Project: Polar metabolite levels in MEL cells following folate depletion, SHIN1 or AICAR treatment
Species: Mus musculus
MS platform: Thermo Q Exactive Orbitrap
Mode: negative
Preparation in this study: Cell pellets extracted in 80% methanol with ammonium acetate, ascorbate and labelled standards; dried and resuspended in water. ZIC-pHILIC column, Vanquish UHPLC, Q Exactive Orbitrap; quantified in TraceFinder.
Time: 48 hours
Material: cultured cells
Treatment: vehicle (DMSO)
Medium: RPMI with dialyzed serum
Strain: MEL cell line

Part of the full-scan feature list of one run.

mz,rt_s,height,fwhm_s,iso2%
75.009,911,3.9e5,24,-
89.024,913,3.5e5,22,-
211.025,913,1.9e5,46,-
209.009,913,1.1e5,108,-
96.977,916,1.2e5,13,-
96.977,922,1.3e5,10,-
238.892,923,1.1e5,19,-
279.052,923,9.1e4,6,-
298.913,925,6.9e4,182,-
406.902,929,1.5e5,176,-
90.971,931,2.2e5,18,-
96.977,932,1.2e5,9,-
318.858,932,1.2e5,16,-
128.035,934,4.0e5,36,-
75.009,934,3.8e5,10,-
94.993,935,2.6e5,34,-
116.983,935,1.4e5,15,-
75.009,946,3.9e5,7,-
89.024,947,3.5e5,36,-
99.009,947,2.8e5,43,-
116.928,947,1.6e5,102,-
96.977,949,1.4e5,13,-
75.009,950,3.5e5,10,-
75.009,956,3.6e5,13,-
95.980,956,2.0e5,43,-
328.925,956,1.5e5,196,-
314.886,956,7.6e4,189,-
90.971,962,2.3e5,13,-
175.025,962,1.9e5,6,-
96.977,962,1.2e5,7,-
239.019,967,6.1e5,64,2
241.035,967,5.8e5,61,-
89.024,970,3.1e5,9,-
100.985,973,4.1e5,21,-
283.009,973,1.0e5,31,-
75.009,976,3.7e5,12,-
94.993,976,3.2e5,31,-
114.056,976,1.5e5,171,-
96.977,977,1.3e5,66,-
89.024,983,3.0e5,21,-
